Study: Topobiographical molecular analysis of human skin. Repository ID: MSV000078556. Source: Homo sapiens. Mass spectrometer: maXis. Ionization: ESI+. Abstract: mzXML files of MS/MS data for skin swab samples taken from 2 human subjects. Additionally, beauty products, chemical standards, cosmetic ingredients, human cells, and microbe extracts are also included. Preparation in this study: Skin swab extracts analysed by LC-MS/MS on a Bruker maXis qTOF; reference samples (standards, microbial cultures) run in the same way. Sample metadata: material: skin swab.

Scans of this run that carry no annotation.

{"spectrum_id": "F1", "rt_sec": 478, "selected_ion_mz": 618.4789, "ions": {"173.1530": 999, "283.2638": 660, "233.1781": 544, "301.2286": 419, "269.2452": 357, "284.2661": 348, "289.2360": 339, "347.2764": 330, "214.1552": 321, "227.2010": 303, "308.2416": 268, "291.2235": 250, "231.1952": 241, "615.4407": 241, "124.0783": 232, "302.2474": 223, "616.0870": 223, "191.1750": 214, "261.2091": 214, "309.3215": 214, "356.7790": 214, "378.2655": 214, "532.0253": 214, "123.0441": 205, "215.1438": 205, "217.1812": 205, "290.7285": 205, "269.7184": 196}}

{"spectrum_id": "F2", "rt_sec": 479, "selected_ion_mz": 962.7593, "ions": {"959.7831": 999, "960.7861": 755, "958.7724": 747, "960.1730": 316, "959.6785": 260, "660.5157": 252, "957.7755": 248, "173.1524": 226, "661.5423": 196, "659.5336": 188, "960.6689": 179, "291.2234": 171, "662.5379": 171, "289.2377": 149, "231.1932": 145, "292.2251": 128, "321.2334": 128, "322.2463": 124, "263.2469": 115, "959.0385": 115, "243.1775": 111, "922.0330": 107, "961.1715": 107, "110.0655": 102, "115.1112": 102, "281.2373": 102, "337.2700": 102, "323.2531": 94}}

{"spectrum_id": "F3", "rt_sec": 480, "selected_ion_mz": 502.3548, "ions": {"405.3540": 999, "406.3592": 354, "502.3530": 164, "422.3823": 154, "195.1218": 127, "341.2359": 88, "117.0906": 85, "204.0943": 76, "291.2166": 73, "111.1185": 68, "231.2063": 68, "407.3725": 68, "133.0884": 61, "141.1126": 56, "115.1091": 54, "299.2924": 54, "408.3674": 54, "115.0771": 51, "174.1597": 51, "177.1689": 51, "366.2783": 51, "423.3824": 51, "483.9442": 51, "227.1941": 49, "311.3008": 49, "343.3288": 49, "300.3010": 46, "499.2975": 46}}

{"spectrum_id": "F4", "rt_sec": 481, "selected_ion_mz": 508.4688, "ions": {"427.3381": 999, "463.3982": 444, "428.3423": 295, "313.3070": 151, "133.0866": 147, "464.4013": 86, "283.1725": 84, "127.1466": 82, "357.3272": 74, "177.1106": 72, "225.2579": 66, "269.2746": 60, "493.4009": 54, "125.1370": 52, "178.1124": 52, "231.0937": 50, "386.0894": 50, "505.0049": 50, "174.1546": 48, "226.2214": 48, "272.1926": 48, "320.7622": 48, "134.0852": 46, "146.9930": 46, "175.1307": 46, "231.1235": 46, "218.8633": 44, "226.2573": 44}}

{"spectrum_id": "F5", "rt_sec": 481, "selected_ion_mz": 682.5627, "ions": {"665.5182": 999, "666.5258": 230, "415.2627": 212, "667.5206": 158, "133.0819": 144, "339.3287": 144, "662.6434": 140, "233.1686": 133, "664.4743": 129, "384.3579": 122, "439.2049": 119, "301.7051": 101, "400.0503": 101, "621.4911": 101, "159.1366": 93, "265.1570": 93, "383.3566": 93, "391.9478": 93, "359.2543": 90, "157.1166": 86, "347.2730": 86, "177.1083": 83, "97.1036": 79, "105.0718": 79, "121.0104": 79, "131.0659": 79, "135.1209": 79, "193.1897": 79}}

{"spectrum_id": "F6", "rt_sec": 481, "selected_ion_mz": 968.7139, "ions": {"964.7421": 999, "965.7451": 652, "173.1542": 279, "963.7385": 244, "966.7480": 232, "966.2024": 210, "233.1756": 189, "947.7288": 142, "129.0525": 112, "496.3303": 107, "966.6723": 103, "233.1999": 99, "214.0575": 94, "951.8911": 94, "291.2101": 90, "309.2558": 90, "926.7687": 90, "174.1581": 86, "231.1974": 86, "290.2320": 86, "406.3178": 86, "519.2128": 86, "565.9478": 86, "566.4871": 86, "650.6786": 86, "117.0929": 81, "203.1610": 81, "259.2016": 81}}

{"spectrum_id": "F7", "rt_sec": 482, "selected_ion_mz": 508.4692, "ions": {"427.3396": 999, "428.3375": 248, "239.1430": 145, "133.0827": 141, "231.1928": 126, "105.0738": 103, "173.1592": 103, "211.1846": 103, "397.1169": 103, "231.0946": 99, "464.3982": 99, "293.1743": 95, "428.4194": 92, "429.3465": 92, "463.3930": 88, "363.2635": 84, "174.1578": 80, "227.2302": 80, "505.3471": 80, "115.1113": 76, "195.1192": 76, "205.1181": 76, "129.0220": 72, "157.0966": 72, "199.1541": 72, "236.2061": 72, "289.2466": 72, "455.3008": 72}}

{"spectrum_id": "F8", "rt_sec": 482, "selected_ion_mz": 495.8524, "ions": {"492.8603": 999, "484.3476": 638, "484.8503": 626, "493.3612": 598, "485.3483": 351, "301.2188": 259, "173.1538": 247, "214.1570": 240, "243.1759": 174, "231.1951": 168, "272.6996": 154, "493.8653": 154, "272.1973": 139, "174.1566": 126, "115.1112": 103, "185.1378": 96, "485.8517": 88, "331.2010": 70, "427.3094": 70, "331.2277": 68, "330.2385": 67, "117.0907": 65, "233.1773": 65, "116.1154": 63, "429.2863": 63, "349.2545": 60, "251.0154": 56, "289.2298": 56}}

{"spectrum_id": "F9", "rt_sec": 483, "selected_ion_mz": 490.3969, "ions": {"481.8705": 999, "482.3716": 651, "173.1530": 581, "484.3477": 561, "484.8503": 341, "115.1112": 234, "231.1941": 207, "214.1536": 200, "272.1954": 166, "269.7179": 166, "243.1749": 151, "482.8712": 148, "233.1746": 135, "117.0905": 109, "289.2370": 106, "485.3481": 93, "301.2163": 89, "298.7376": 88, "330.2334": 73, "185.1324": 72, "483.3739": 64, "299.2398": 57, "463.3602": 57, "270.2223": 55, "405.3213": 55, "174.1578": 46, "272.6970": 44, "273.2027": 44}}

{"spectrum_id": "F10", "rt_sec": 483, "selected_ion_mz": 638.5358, "ions": {"621.4929": 999, "622.4962": 240, "133.0856": 213, "175.1319": 179, "177.1124": 177, "173.1551": 141, "310.3095": 136, "327.2003": 124, "371.3596": 124, "339.3246": 119, "270.2212": 112, "115.1134": 104, "214.1513": 104, "231.1907": 102, "233.1746": 99, "298.7303": 99, "272.1971": 92, "311.3111": 87, "349.2531": 85, "354.3421": 80, "620.5928": 80, "117.0898": 75, "405.3202": 73, "291.2214": 70, "383.3399": 70, "387.2776": 70, "211.2394": 68, "241.2137": 68}}

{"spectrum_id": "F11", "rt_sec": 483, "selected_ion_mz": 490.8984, "ions": {"481.8710": 999, "484.3479": 885, "482.3714": 553, "484.8478": 547, "173.1530": 488, "115.1115": 290, "231.1942": 254, "214.1543": 240, "243.1765": 194, "298.7382": 185, "482.8747": 178, "272.1971": 168, "269.7185": 143, "117.0896": 121, "289.2370": 119, "485.3515": 117, "233.1741": 109, "301.2174": 107, "175.1325": 102, "330.2369": 94, "270.2234": 81, "405.3208": 81, "327.7614": 81, "185.1318": 78, "241.1983": 69, "232.1963": 65, "116.1140": 63, "299.2417": 62}}

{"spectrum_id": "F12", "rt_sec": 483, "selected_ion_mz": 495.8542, "ions": {"493.3636": 999, "492.8615": 959, "484.3477": 898, "484.8501": 684, "214.1539": 393, "243.1741": 381, "493.8635": 364, "173.1530": 362, "115.1109": 267, "485.3521": 253, "272.1962": 220, "231.1951": 176, "185.1341": 149, "301.2144": 149, "272.6975": 148, "117.0914": 127, "485.8539": 110, "174.1558": 103, "330.2356": 90, "371.2408": 89, "311.2149": 79, "330.7382": 67, "301.7180": 61, "289.2355": 58, "429.2820": 56, "445.3172": 54, "487.3259": 54, "233.1723": 53}}

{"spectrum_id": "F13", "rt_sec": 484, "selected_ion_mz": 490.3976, "ions": {"481.8709": 999, "482.3710": 675, "484.3488": 638, "173.1536": 513, "484.8498": 319, "115.1116": 221, "269.7177": 199, "231.1951": 178, "482.8732": 171, "243.1749": 170, "214.1541": 130, "272.1959": 118, "298.7393": 107, "301.2187": 86, "485.3528": 84, "117.0912": 79, "289.2368": 75, "233.1743": 72, "175.1318": 68, "483.3733": 65, "347.2782": 60, "174.1560": 59, "330.2388": 55, "185.1340": 54, "270.2218": 54, "327.7589": 47, "405.3206": 45, "272.6989": 43}}

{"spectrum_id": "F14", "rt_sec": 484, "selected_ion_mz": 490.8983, "ions": {"481.8706": 999, "484.3495": 674, "482.3716": 459, "173.1527": 422, "484.8499": 346, "231.1952": 261, "115.1111": 253, "482.8739": 188, "214.1536": 165, "243.1752": 148, "269.7188": 145, "272.1969": 136, "485.3483": 122, "233.1731": 119, "298.7389": 119, "289.2367": 115, "117.0905": 107, "301.2175": 107, "299.2396": 69, "327.7592": 67, "174.1558": 63, "272.6978": 61, "330.2393": 54, "175.1332": 54, "483.3711": 46, "241.1995": 44, "301.7197": 43, "369.2608": 43}}

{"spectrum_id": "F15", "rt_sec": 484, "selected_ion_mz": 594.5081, "ions": {"577.4641": 999, "578.4694": 365, "339.3256": 269, "177.1117": 244, "133.0862": 208, "579.4713": 141, "383.3419": 138, "327.1978": 136, "221.1361": 127, "309.1821": 102, "328.3195": 102, "283.2649": 77, "311.2588": 75, "123.1134": 72, "489.3961": 69, "165.1616": 66, "193.1980": 66, "125.1303": 64, "175.1303": 64, "377.1990": 64, "576.7875": 64, "149.1364": 61, "222.1432": 61, "239.1483": 61, "161.0963": 58, "208.1848": 58, "310.2004": 58, "447.2973": 58}}

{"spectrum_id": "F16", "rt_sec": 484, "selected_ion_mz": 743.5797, "ions": {"173.1530": 999, "231.1950": 499, "233.1751": 496, "117.0902": 325, "115.1108": 272, "269.7204": 255, "214.1554": 227, "298.7380": 219, "185.1343": 212, "175.1327": 196, "289.2372": 157, "241.2010": 125, "174.1552": 122, "347.2817": 119, "270.2169": 118, "272.1938": 115, "309.2225": 108, "234.1776": 100, "405.3190": 100, "115.0759": 97, "327.7625": 92, "291.2177": 84, "157.1202": 83, "232.1957": 74, "243.1750": 71, "407.2964": 67, "311.2257": 66, "521.4065": 66}}

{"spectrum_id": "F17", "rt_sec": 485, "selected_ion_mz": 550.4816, "ions": {"533.4409": 999, "471.3664": 570, "534.4445": 472, "472.3662": 266, "450.3804": 249, "177.1120": 174, "133.0847": 168, "283.1726": 168, "383.3538": 148, "535.4524": 130, "339.3232": 127, "221.1344": 81, "111.1151": 78, "294.9404": 78, "451.3881": 72, "134.0860": 70, "137.1331": 70, "137.0598": 67, "261.2028": 67, "281.2409": 67, "340.3257": 67, "547.3638": 67, "146.0737": 64, "337.3178": 64, "384.3530": 64, "184.0758": 61, "419.2880": 61, "509.9764": 61}}

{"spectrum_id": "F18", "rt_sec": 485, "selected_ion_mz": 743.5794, "ions": {"173.1532": 999, "115.1110": 670, "233.1740": 500, "231.1947": 476, "175.1317": 469, "289.2375": 411, "243.1771": 409, "117.0902": 402, "214.1554": 348, "269.7197": 335, "185.1337": 316, "347.2787": 268, "174.1563": 260, "272.1950": 208, "405.3175": 188, "270.2190": 175, "291.2187": 164, "349.2581": 158, "159.1378": 154, "241.2002": 141, "298.7382": 132, "463.3593": 130, "203.1658": 119, "115.0742": 115, "299.2397": 115, "261.2056": 108, "157.1210": 106, "309.2280": 104}}

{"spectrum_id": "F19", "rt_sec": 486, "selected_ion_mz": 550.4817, "ions": {"533.4389": 999, "471.3674": 481, "283.1765": 260, "534.4415": 236, "177.1112": 133, "339.3222": 133, "472.3706": 130, "450.3866": 101, "473.3731": 93, "535.4438": 90, "449.3840": 82, "137.1320": 80, "265.1591": 77, "468.4244": 74, "117.9641": 64, "221.1501": 64, "536.9987": 61, "548.5272": 61, "178.1176": 58, "445.3973": 58, "489.3611": 58, "97.0997": 56, "151.0948": 56, "285.0143": 56, "321.3108": 56, "340.3149": 56, "538.0081": 56, "259.2336": 53}}

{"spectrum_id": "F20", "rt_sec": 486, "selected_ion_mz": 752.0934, "ions": {"173.1530": 999, "231.1940": 537, "233.1743": 527, "269.7171": 414, "298.7397": 374, "115.1110": 370, "272.1951": 363, "327.7621": 302, "243.1759": 289, "743.0579": 288, "347.2786": 273, "214.1544": 271, "743.5619": 261, "289.2364": 245, "117.0912": 234, "241.1989": 223, "175.1307": 214, "744.0652": 208, "301.2184": 186, "270.2205": 185, "272.6987": 171, "299.2389": 158, "356.7787": 158, "174.1551": 152, "291.2149": 125, "308.2426": 124, "185.1342": 121, "405.3195": 118}}

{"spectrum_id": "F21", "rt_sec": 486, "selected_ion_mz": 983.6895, "ions": {"981.8590": 999, "980.8524": 777, "241.2068": 722, "298.7356": 694, "348.2794": 694, "445.3191": 694, "232.2021": 666, "245.2220": 638, "147.1135": 610, "365.1265": 583, "574.3217": 583, "914.8414": 583, "444.9164": 555, "719.4819": 555, "963.5997": 555, "139.1110": 527, "173.1591": 527, "529.2728": 527, "881.7453": 527, "975.7091": 527, "453.3453": 388}}

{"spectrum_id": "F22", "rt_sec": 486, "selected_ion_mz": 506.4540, "ions": {"489.4161": 999, "490.4159": 395, "239.1472": 288, "503.8274": 187, "151.0924": 162, "503.3252": 162, "133.0858": 147, "177.1144": 144, "240.1518": 119, "339.3277": 119, "504.3273": 119, "485.8098": 108, "117.0912": 101, "181.0430": 93, "125.1325": 86, "141.1137": 83, "203.0987": 83, "317.1830": 83, "491.4189": 83, "417.7545": 79, "503.3888": 79, "173.1520": 75, "233.2060": 75, "489.0884": 75, "318.7926": 72, "383.3343": 72, "134.0875": 68, "169.1251": 68}}

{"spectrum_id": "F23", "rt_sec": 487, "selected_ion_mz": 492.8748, "ions": {"484.3487": 999, "481.8703": 729, "173.1531": 674, "484.8495": 486, "482.3711": 398, "115.1117": 358, "214.1542": 316, "243.1756": 269, "490.3836": 260, "231.1944": 197, "490.8864": 194, "272.1961": 182, "485.3513": 172, "482.8698": 139, "301.2177": 138, "269.7155": 134, "233.1746": 116, "185.1344": 115, "298.7397": 104, "272.6977": 102, "175.1334": 99, "117.0899": 93, "347.2765": 81, "301.7201": 79, "289.2382": 75, "330.2401": 71, "291.2150": 64, "485.8533": 63}}

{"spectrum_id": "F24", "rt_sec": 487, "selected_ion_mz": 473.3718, "ions": {"175.1324": 999, "173.1535": 748, "233.1741": 738, "117.0901": 731, "291.2127": 666, "115.1129": 506, "465.3354": 307, "176.1349": 268, "349.2537": 258, "231.1955": 225, "466.3511": 222, "471.3665": 222, "115.0752": 183, "235.1794": 183, "408.2966": 173, "425.3092": 170, "407.2953": 160, "166.1232": 157, "215.1621": 144, "159.1437": 131, "234.1733": 127, "118.0939": 124, "231.1652": 121, "174.1511": 118, "157.1203": 114, "261.1962": 111, "277.1414": 108, "290.2379": 104}}

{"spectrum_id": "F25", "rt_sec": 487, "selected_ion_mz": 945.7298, "ions": {"173.1527": 999, "231.1941": 739, "115.1110": 296, "289.2365": 290, "175.1326": 189, "232.1967": 139, "117.0908": 132, "233.1744": 128, "347.2771": 127, "269.7197": 116, "174.1566": 107, "405.3190": 107, "291.2155": 96, "159.1366": 86, "298.7348": 80, "234.1803": 67, "349.2558": 67, "249.2033": 64, "327.7570": 60, "348.2753": 60, "367.2706": 54, "605.5441": 49, "131.1068": 48, "290.2399": 48, "307.2396": 47, "483.3513": 45, "305.2311": 44, "466.3507": 43}}

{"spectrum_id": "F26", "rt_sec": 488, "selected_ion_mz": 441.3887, "ions": {"107.0866": 999, "149.0611": 902, "136.1234": 838, "137.1389": 838, "200.1485": 806, "196.1271": 773, "213.1567": 773, "227.0713": 773, "133.1033": 741, "129.9869": 676, "410.3391": 676, "110.1051": 644, "201.0694": 644, "262.8600": 644, "213.0841": 612, "135.0778": 516, "121.0998": 483}}

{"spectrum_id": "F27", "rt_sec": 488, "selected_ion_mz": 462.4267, "ions": {"445.3872": 999, "195.1215": 449, "446.3878": 390, "133.0869": 264, "177.1127": 172, "447.3938": 124, "196.1255": 114, "460.3074": 78, "112.1212": 72, "151.1029": 72, "191.9646": 72, "113.0641": 68, "293.9337": 68, "441.3587": 68, "169.1043": 65, "199.1463": 65, "131.0726": 62, "139.1461": 62, "233.1754": 62, "393.9338": 62, "426.3395": 62, "459.3354": 62}}

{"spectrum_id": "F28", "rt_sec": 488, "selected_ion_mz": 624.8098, "ions": {"617.8050": 999, "617.4689": 956, "623.1449": 941, "233.1731": 775, "618.1314": 717, "619.1171": 645, "619.4554": 572, "117.0903": 536, "173.1523": 471, "619.7885": 463, "203.1637": 427, "269.7292": 420, "175.1346": 333, "621.0911": 319, "272.2001": 311, "291.2161": 311, "621.4193": 311, "232.1831": 304, "320.2352": 304, "349.2538": 275, "115.1104": 268, "495.3426": 253, "231.1956": 239, "350.2559": 232, "145.1236": 217, "232.8052": 217, "482.3665": 210}}

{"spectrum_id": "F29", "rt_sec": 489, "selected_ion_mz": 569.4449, "ions": {"561.4214": 999, "560.9183": 926, "563.3917": 363, "157.1212": 345, "215.1658": 327, "319.7586": 309, "561.9138": 245, "293.7000": 227, "317.2501": 227, "99.0844": 218, "234.1758": 218, "331.2291": 218, "291.2280": 209, "494.4154": 209, "531.3602": 209, "567.8549": 209, "289.2488": 200, "302.1989": 200, "347.2818": 200, "386.9490": 200, "409.2844": 200, "316.2310": 191, "489.3167": 191, "509.9355": 191, "89.0589": 182, "97.0624": 182, "211.1642": 182, "231.1942": 182}}

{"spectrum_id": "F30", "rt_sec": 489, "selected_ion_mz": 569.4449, "ions": {"560.9174": 999, "561.4199": 491, "561.9230": 434, "233.1745": 428, "563.3962": 405, "157.1216": 360, "331.2253": 274, "563.8992": 234, "493.4023": 206, "389.2793": 183, "273.2034": 177, "357.7632": 154, "565.9027": 154, "567.3926": 154, "564.4109": 148, "567.4252": 148, "177.1238": 143, "330.2382": 143, "530.9979": 143, "251.1826": 137, "279.1937": 137, "386.7924": 137, "539.4980": 137, "552.3840": 137, "262.7115": 131, "290.7068": 131, "284.2894": 126, "309.2789": 126}}
